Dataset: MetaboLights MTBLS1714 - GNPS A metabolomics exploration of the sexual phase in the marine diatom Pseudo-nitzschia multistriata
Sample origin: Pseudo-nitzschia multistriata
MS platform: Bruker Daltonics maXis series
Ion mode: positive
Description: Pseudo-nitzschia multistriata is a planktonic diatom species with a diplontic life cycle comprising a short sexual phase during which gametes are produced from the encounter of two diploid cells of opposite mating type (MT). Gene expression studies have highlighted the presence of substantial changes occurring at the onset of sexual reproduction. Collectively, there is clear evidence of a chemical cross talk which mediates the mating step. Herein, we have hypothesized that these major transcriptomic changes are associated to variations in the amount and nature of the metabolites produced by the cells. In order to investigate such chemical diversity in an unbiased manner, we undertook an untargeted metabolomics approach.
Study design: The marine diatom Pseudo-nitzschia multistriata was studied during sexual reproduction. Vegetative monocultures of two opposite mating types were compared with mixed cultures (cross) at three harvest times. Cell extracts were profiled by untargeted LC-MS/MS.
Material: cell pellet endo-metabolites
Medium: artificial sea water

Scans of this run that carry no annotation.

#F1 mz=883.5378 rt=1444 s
420.232=68,421.239=89,447.219=82,459.218=100,460.226=147,461.198=132,461.233=83,462.205=77,475.213=251,476.221=163,477.228=127,488.221=135,489.229=112,503.244=529,521.255=86,531.239=63,549.250=61,591.261=213,593.277=65,608.263=179,609.271=1000,883.538=117

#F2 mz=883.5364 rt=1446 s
420.230=93,421.239=118,433.238=90,447.217=114,459.218=153,460.226=193,461.197=188,461.232=138,462.205=101,475.213=335,476.221=217,477.228=152,488.221=152,489.229=170,503.244=619,521.255=106,533.255=101,591.261=218,593.276=101,608.263=189,609.271=1000,883.537=202

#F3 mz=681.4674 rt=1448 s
90.977=85,595.378=55,613.480=1000,614.484=433,615.488=118,636.453=112

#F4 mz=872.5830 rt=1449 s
417.207=87,431.187=266,432.192=159,433.238=315,434.244=160,445.202=336,446.208=290,447.217=277,448.221=94,459.218=462,460.225=765,461.232=640,462.236=196,473.233=108,505.223=290,506.226=110,533.255=693,534.258=282,592.269=231,593.276=790,594.279=310,872.577=1000

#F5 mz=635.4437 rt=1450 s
228.112=31,228.149=43,243.136=37,359.220=42,430.285=109,431.289=62,579.381=194,580.384=96,605.398=117,606.399=45,633.453=27,635.444=1000

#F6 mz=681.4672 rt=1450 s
90.977=51,595.377=59,613.481=1000,614.485=430,615.485=90,636.451=124

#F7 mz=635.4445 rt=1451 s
228.112=25,228.150=39,243.137=45,244.139=12,359.220=33,430.285=136,431.288=37,579.381=248,580.384=98,581.388=20,605.396=113,606.400=61,620.420=18,633.455=23,635.444=1000

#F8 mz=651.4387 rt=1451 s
523.281=26,649.451=26,651.438=1000

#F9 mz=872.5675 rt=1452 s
417.207=101,431.187=307,432.192=177,433.239=350,434.244=182,445.202=381,446.209=331,447.217=313,448.222=107,459.218=520,460.225=870,461.232=734,462.236=219,473.233=123,505.223=311,506.227=117,533.255=787,534.258=320,592.268=264,593.276=894,594.279=353,872.577=1000

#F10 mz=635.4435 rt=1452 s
228.112=20,228.149=37,243.136=39,359.220=20,377.285=10,401.246=10,430.285=157,431.288=48,563.351=10,577.364=13,579.381=315,580.384=128,581.389=25,605.397=140,606.400=55,607.403=18,620.423=10,633.458=12,635.444=1000

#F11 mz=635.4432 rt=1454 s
228.112=40,228.148=45,243.137=43,430.285=231,431.288=61,579.380=441,580.383=169,581.387=29,605.396=130,606.400=70,633.455=32,635.443=1000

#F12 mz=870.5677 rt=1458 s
417.208=103,431.187=327,432.193=172,433.239=398,434.244=178,445.203=416,446.210=343,447.217=333,459.219=641,460.226=1000,461.233=792,462.237=208,473.234=147,505.224=373,506.228=118,519.239=105,533.255=854,534.259=294,592.269=240,593.276=818,594.279=273,870.566=135

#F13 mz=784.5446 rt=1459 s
122.097=1000,123.096=125,124.087=139,327.079=52

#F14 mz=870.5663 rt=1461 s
417.208=102,431.187=319,432.192=168,433.239=389,434.244=179,445.202=403,446.209=330,447.217=318,459.218=659,460.225=1000,461.232=770,462.236=205,473.234=145,505.224=355,506.227=119,519.239=113,533.255=883,534.258=297,592.268=271,593.276=904,594.279=307,870.565=173

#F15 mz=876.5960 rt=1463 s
432.190=63,433.195=66,434.241=83,435.245=73,446.206=78,447.212=127,448.218=85,460.223=159,461.228=248,462.233=236,463.238=118,506.227=59,507.229=75,534.258=147,535.261=157,536.263=77,593.273=79,594.277=159,595.281=196,596.285=104,873.580=288,874.583=1000

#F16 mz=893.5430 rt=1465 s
495.179=39,509.194=46,510.202=251,511.205=89,523.209=31,524.217=135,525.221=43,539.241=1000,540.244=349,541.248=64,583.232=35,614.250=35,615.257=315,616.260=121,893.554=616

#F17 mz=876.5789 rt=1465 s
432.190=76,433.195=67,434.241=86,435.245=76,446.206=111,447.212=121,448.218=100,460.223=150,461.228=243,462.233=234,463.238=144,506.226=60,507.229=69,534.257=147,535.260=171,536.264=88,593.273=76,594.278=191,595.282=197,596.285=98,873.580=302,874.583=1000

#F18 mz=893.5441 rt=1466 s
495.179=37,509.194=47,510.202=242,511.205=81,523.209=33,524.217=122,525.220=41,539.241=1000,540.244=341,541.247=48,614.249=43,615.257=328,616.260=122,893.554=600

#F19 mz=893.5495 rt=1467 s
509.195=35,510.202=248,511.205=80,523.209=37,524.218=131,525.221=38,538.233=34,539.241=1000,540.245=350,541.248=63,583.231=44,614.250=47,615.257=325,616.261=117,893.554=602

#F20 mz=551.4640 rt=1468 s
79.055=67,81.070=93,91.054=100,95.086=100,105.070=115,107.086=96,109.101=77,119.086=188,121.101=94,123.117=65,133.101=129,143.085=79,145.101=110,157.102=103,159.117=80,171.117=70,177.163=107,183.117=95,185.132=62,197.132=72,209.133=66,551.464=1000

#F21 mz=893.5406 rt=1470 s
495.179=33,509.196=39,510.203=243,511.206=82,523.211=43,524.218=134,525.222=44,538.234=32,539.242=1000,540.245=361,541.247=58,583.232=40,614.250=38,615.258=310,616.261=129

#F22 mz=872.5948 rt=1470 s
417.207=112,431.187=343,432.192=196,433.239=408,434.244=208,445.202=443,446.209=375,447.217=348,448.221=118,459.218=629,460.225=1000,461.232=818,462.236=248,473.233=149,505.223=360,506.227=139,519.239=105,533.255=848,534.258=335,592.268=268,593.275=887,594.279=344

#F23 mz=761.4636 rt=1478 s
403.193=31,405.206=30,417.208=41,419.221=33,431.186=110,431.222=41,432.192=49,433.238=107,434.244=56,445.202=129,445.239=40,446.208=91,447.216=85,448.221=39,459.218=73,460.226=151,461.232=130,462.237=31,473.236=30,505.223=56,533.253=44,761.464=1000

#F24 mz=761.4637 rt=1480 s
403.191=41,417.208=63,418.212=43,419.222=54,431.186=129,431.223=40,432.192=76,433.238=152,434.242=71,445.202=184,445.238=41,446.208=146,447.216=101,459.218=80,460.224=170,461.232=168,462.235=45,473.233=43,505.223=68,533.253=44,701.440=36,761.464=1000

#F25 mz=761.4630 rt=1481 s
417.208=61,418.213=40,419.221=46,431.187=135,431.222=34,432.192=71,432.229=37,433.238=126,434.243=61,445.202=188,445.238=42,446.208=130,447.216=100,459.218=88,460.225=162,461.232=128,462.237=37,473.234=50,474.240=35,505.223=70,533.255=40,761.463=1000

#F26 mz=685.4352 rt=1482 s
683.628=31,685.435=1000

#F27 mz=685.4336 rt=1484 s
685.435=1000,685.641=33

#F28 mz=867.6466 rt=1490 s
417.207=72,431.186=260,432.194=80,432.231=64,433.238=277,434.246=67,445.202=313,446.209=192,447.217=193,459.218=544,460.225=698,461.233=500,473.233=135,491.243=61,505.223=294,519.238=75,533.254=684,534.257=61,592.268=207,593.276=1000,594.278=80,867.647=68

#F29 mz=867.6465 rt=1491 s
417.207=63,431.186=197,432.194=63,432.230=46,433.239=227,434.246=60,445.202=261,446.210=144,447.218=167,459.218=428,460.226=549,461.233=366,473.234=94,477.228=53,505.223=234,519.238=63,533.254=589,534.258=54,592.268=209,593.275=1000,594.279=73,867.645=81

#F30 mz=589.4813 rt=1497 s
588.537=53,589.430=164,589.481=1000

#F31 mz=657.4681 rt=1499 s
90.977=130,589.481=1000,590.485=351,591.488=67

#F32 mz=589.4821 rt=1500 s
333.241=25,589.481=1000

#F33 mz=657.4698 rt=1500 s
90.977=118,589.481=1000,590.485=345,591.489=66

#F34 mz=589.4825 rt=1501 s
589.431=155,589.482=1000

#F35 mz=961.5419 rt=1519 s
510.204=259,511.206=99,524.220=97,539.244=378,540.245=130,615.258=192,616.262=72,636.235=55,637.243=59,893.556=1000,894.561=648,895.564=211,915.539=215,916.542=86

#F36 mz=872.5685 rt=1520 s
417.208=60,431.187=157,432.192=86,433.239=222,434.244=101,445.203=214,446.209=178,447.217=141,459.218=406,460.225=555,461.232=424,462.237=128,473.234=82,505.224=129,533.255=363,534.259=142,592.269=233,593.278=1000,594.280=562,595.283=119,870.567=53,872.578=415

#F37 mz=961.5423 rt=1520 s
510.204=240,511.205=99,523.208=63,524.217=131,539.242=367,540.244=126,615.257=153,616.262=90,637.239=52,893.555=1000,894.559=689,895.563=206,915.536=180,916.538=130

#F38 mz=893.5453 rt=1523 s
495.179=38,509.195=48,510.204=246,511.206=93,523.211=30,524.219=152,525.222=46,538.235=32,539.242=759,540.246=266,541.248=53,583.231=32,614.252=30,615.258=437,616.261=153,617.263=30,893.556=1000

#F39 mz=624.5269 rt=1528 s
623.524=1000,624.527=430

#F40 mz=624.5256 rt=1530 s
623.523=1000,624.526=436

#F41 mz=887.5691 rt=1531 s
417.207=31,431.187=84,432.192=36,433.239=104,434.244=61,445.203=99,446.209=80,447.217=82,448.222=33,459.218=181,460.225=209,461.232=161,462.236=56,473.234=65,474.240=48,487.249=35,505.223=89,506.228=33,519.239=31,533.255=90,534.258=35,887.569=1000

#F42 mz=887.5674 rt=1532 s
419.223=28,431.186=78,432.192=54,433.238=116,434.243=64,445.202=113,445.238=32,446.208=83,447.217=99,448.221=32,459.218=186,460.225=218,461.232=191,462.236=52,473.233=57,474.239=38,505.223=91,506.227=30,519.240=30,533.255=82,534.258=36,887.568=1000

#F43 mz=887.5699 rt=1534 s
431.187=83,432.192=50,433.239=114,434.245=63,445.203=96,445.239=42,446.209=79,447.218=96,448.222=33,459.218=196,460.225=228,461.233=185,462.237=55,473.234=76,474.240=39,505.224=87,506.227=34,519.239=36,533.255=105,534.258=39,885.553=41,887.569=1000

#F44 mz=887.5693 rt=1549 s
430.216=62,431.187=72,433.240=76,445.203=129,445.239=115,446.209=93,459.219=469,459.255=67,460.224=305,461.232=153,473.234=294,474.238=92,487.249=110,505.224=84,515.245=149,575.266=1000,576.269=344,577.272=85,869.559=127,870.564=98,885.554=391,887.566=253

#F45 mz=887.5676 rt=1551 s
430.214=75,431.187=94,433.238=87,445.202=162,445.238=129,446.208=120,447.217=86,459.218=557,460.224=386,461.232=182,473.234=349,474.238=130,487.250=140,488.254=73,505.223=100,515.245=171,575.266=1000,576.269=396,869.558=124,870.562=86,885.553=515,887.563=243

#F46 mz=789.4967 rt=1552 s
419.224=73,431.189=127,433.240=113,434.245=79,445.203=147,446.209=65,447.218=83,459.219=83,460.227=130,461.233=135,462.238=60,473.233=55,474.239=49,505.225=76,789.496=1000

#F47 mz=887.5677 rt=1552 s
431.187=109,433.239=105,445.202=165,445.238=125,446.208=111,447.217=99,459.218=514,460.224=357,461.232=195,473.234=302,474.238=125,487.250=127,488.254=66,505.224=113,515.245=177,575.266=1000,576.269=380,577.272=68,869.558=109,870.562=79,885.553=641,887.563=274

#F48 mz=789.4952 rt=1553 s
417.209=46,419.224=37,431.188=127,432.193=73,433.238=160,434.244=57,445.203=144,446.211=86,447.216=70,459.219=69,460.226=145,461.233=118,462.236=34,473.233=44,474.243=40,505.223=52,789.495=1000

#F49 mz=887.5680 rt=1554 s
431.187=125,433.239=114,434.245=71,445.203=194,445.239=129,446.209=133,447.217=111,459.219=547,460.224=388,461.232=232,473.234=326,474.238=139,487.250=129,505.224=122,515.245=168,575.266=1000,576.270=404,577.273=77,869.560=119,870.562=75,885.554=807,887.564=286

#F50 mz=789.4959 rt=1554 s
417.208=43,418.215=33,419.221=37,420.228=29,431.187=95,431.223=46,432.192=56,432.230=28,433.239=135,434.243=63,445.203=142,445.238=39,446.208=105,447.217=99,459.219=97,460.225=171,461.233=158,462.237=43,473.235=42,505.224=57,533.256=36,789.495=1000

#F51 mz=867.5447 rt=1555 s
417.207=135,431.188=283,432.194=111,433.239=328,434.246=80,445.202=309,446.210=194,447.218=231,459.219=535,460.226=766,461.234=520,473.233=127,487.249=82,505.223=275,505.259=76,519.240=106,533.255=759,534.258=98,592.268=212,593.277=1000,594.279=109,867.542=433

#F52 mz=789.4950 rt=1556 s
417.208=50,419.222=47,431.187=125,432.192=56,432.230=32,433.199=31,433.239=128,434.246=56,445.203=156,445.239=52,446.208=126,447.218=92,459.218=75,460.226=165,461.232=138,462.238=47,473.235=36,474.240=46,505.224=51,533.255=46,729.476=32,789.496=1000

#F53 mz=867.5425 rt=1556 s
417.207=89,431.188=330,432.191=124,432.229=91,433.239=368,434.244=140,445.203=415,446.209=270,447.217=303,459.218=695,460.225=911,461.233=666,473.233=141,474.241=79,487.251=91,505.222=354,533.255=856,534.257=163,592.269=239,593.276=1000,594.279=154,867.542=817

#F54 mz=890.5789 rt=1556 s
445.200=91,445.238=124,446.206=84,446.241=83,459.218=409,460.222=531,461.228=234,462.234=95,473.233=240,474.237=288,475.240=74,487.250=92,488.253=118,515.244=151,516.247=148,575.265=611,576.269=1000,577.271=248,870.560=213,871.565=84,887.560=78,888.566=287

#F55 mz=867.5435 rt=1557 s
417.207=65,431.187=228,431.224=65,432.193=92,432.230=68,433.239=278,434.245=112,445.202=303,446.210=191,447.217=200,459.219=436,460.226=642,461.233=513,462.237=96,473.234=112,505.223=290,533.255=563,534.259=151,592.269=167,593.276=767,594.278=144,867.543=1000

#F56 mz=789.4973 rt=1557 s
417.207=62,418.214=45,419.223=64,431.187=157,431.223=53,432.192=73,432.230=48,433.200=38,433.239=140,434.244=75,445.203=152,445.238=70,446.209=135,447.218=91,459.218=96,460.226=175,461.231=147,462.236=44,473.234=56,505.223=67,533.253=49,789.496=1000

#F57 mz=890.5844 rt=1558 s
430.214=69,431.186=67,445.202=105,445.238=126,446.207=85,446.242=110,459.218=427,460.222=522,461.229=244,462.235=87,473.234=229,474.237=282,487.250=89,488.254=122,515.244=127,516.247=163,575.266=626,576.269=1000,577.272=279,870.561=245,871.564=104,888.567=335

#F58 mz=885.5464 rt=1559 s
417.208=70,431.187=143,432.192=86,433.238=149,434.244=78,445.203=212,445.239=124,446.209=140,447.217=139,459.218=503,460.224=391,461.233=241,462.237=71,473.234=312,474.238=110,487.249=128,505.224=130,515.244=120,575.266=747,576.269=216,869.558=100,885.553=1000

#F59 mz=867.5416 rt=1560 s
417.208=65,431.187=148,432.193=75,433.201=46,433.239=170,434.245=90,445.203=203,446.210=170,447.218=139,459.218=285,460.226=484,461.233=346,462.236=83,473.234=69,505.224=205,506.226=51,533.256=416,534.259=122,592.269=142,593.276=525,594.280=144,867.543=1000

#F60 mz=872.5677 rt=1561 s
431.187=213,432.192=122,433.239=255,434.243=114,445.203=288,446.209=270,447.217=207,459.218=441,460.225=688,461.232=598,462.236=178,473.233=87,474.240=73,505.224=236,506.227=102,533.255=615,534.258=239,592.268=201,593.275=889,594.279=401,595.282=98,872.577=1000
